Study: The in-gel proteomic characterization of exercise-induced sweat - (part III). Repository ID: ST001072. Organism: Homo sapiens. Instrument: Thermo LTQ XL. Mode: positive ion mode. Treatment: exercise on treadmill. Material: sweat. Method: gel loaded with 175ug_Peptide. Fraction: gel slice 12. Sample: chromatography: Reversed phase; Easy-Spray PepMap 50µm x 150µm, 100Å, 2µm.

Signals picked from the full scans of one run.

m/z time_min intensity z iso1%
413.267 57.68 2.4e3 - -
1579.336 57.70 4.7e3 - -
1103.535 57.70 2.8e3 - -
1298.807 57.73 5.1e3 2 89
1299.056 57.73 3.9e3 - -
1579.739 57.73 3.6e3 - -
1741.074 57.73 3.4e3 - -
1346.252 57.73 3.2e3 - -
1391.228 57.73 2.4e3 - -
1345.583 57.75 5.9e3 - -
1731.402 57.75 5.2e3 - -
1731.740 57.78 4.7e3 - -
1731.072 57.78 4.2e3 - -
657.235 57.84 3.9e3 - -
1112.784 57.99 5.8e3 - -
381.225 57.99 5.4e3 - -
1578.935 57.99 4.7e3 - -
437.215 57.99 3.1e3 - -
1181.545 57.99 2.4e3 - -
383.205 58.14 5.6e3 - -
397.238 58.14 5.1e3 - -
383.241 58.14 4.5e3 - -
399.254 58.14 4.0e3 - -
411.272 58.14 3.2e3 - -
415.233 58.44 5.5e3 - -
397.222 58.44 2.1e3 - -
353.270 58.44 1.2e3 - -
401.217 58.58 6.2e3 - -
367.246 59.20 1.9e3 - -
683.398 59.20 1.8e3 - -
603.408 59.20 1.6e3 - -
781.526 59.20 1.1e3 - -
357.283 59.36 7.3e2 - -
639.372 59.36 6.3e2 - -
697.413 59.53 4.8e3 - -
355.285 59.53 3.9e3 - -
711.429 59.53 3.1e3 - -
741.439 59.53 3.0e3 - -
947.592 59.53 1.3e3 - -
785.466 59.53 1.3e3 - -
648.647 59.53 1.1e3 - -
829.492 59.53 9.4e2 - -
550.628 59.69 1.2e3 - -
667.403 59.86 1.6e3 - -
623.376 59.86 1.0e3 - -
521.529 59.86 5.5e2 - -
352.340 60.02 4.4e3 1 26
639.629 60.02 3.1e3 1 43
371.102 60.19 2.7e3 - -
589.516 60.19 5.1e2 - -
357.148 60.35 3.4e3 - -
440.268 60.35 2.5e3 1 19
383.331 60.35 2.3e3 - -
832.309 60.35 1.9e3 - -
467.205 60.35 1.8e3 - -
768.539 60.35 1.7e3 - -
607.175 60.35 1.5e3 - -
445.223 60.35 1.4e3 - -
531.144 60.35 1.4e3 - -
445.120 60.35 1.1e3 - -
603.535 60.35 1.1e3 - -
385.293 60.35 7.5e2 - -
551.503 60.35 7.4e2 - -
369.352 60.35 6.9e2 - -
503.108 60.35 5.4e2 - -
355.246 60.35 4.5e2 - -
371.163 60.51 1.9e3 - -
367.336 60.51 1.2e3 1 40
388.340 60.51 1.2e3 - -
803.228 60.51 5.3e2 - -
721.338 60.64 1.0e3 - -
419.995 60.64 9.3e2 - -
1181.547 60.64 9.0e2 - -
475.004 60.64 5.1e2 - -
420.993 60.64 3.8e2 - -
369.142 60.69 2.0e3 - -
1298.556 60.69 1.6e3 - -
383.157 60.69 1.5e3 - -
374.304 60.69 1.2e3 - -
919.962 60.69 1.0e3 - -
355.265 60.69 5.1e2 - -
457.272 60.79 5.9e3 - -
397.275 60.79 5.9e3 1 22
383.296 60.79 5.4e3 1 16
365.286 60.79 5.0e3 - -
379.265 60.79 3.2e3 - -
376.299 60.79 3.0e3 - -
395.278 60.79 1.2e3 - -
399.291 60.79 1.1e3 - -
393.280 60.79 7.2e2 - -
1113.586 61.05 5.5e3 - -
1118.983 61.05 5.0e3 - -
1306.309 61.05 1.0e3 - -
1398.476 61.21 5.1e3 2 139
409.220 61.21 3.6e3 - -
1400.468 61.21 3.0e3 - -
1177.586 61.21 2.9e3 - -
1400.721 61.21 2.9e3 - -
1402.725 61.21 2.5e3 - -
526.336 61.21 1.9e3 - -
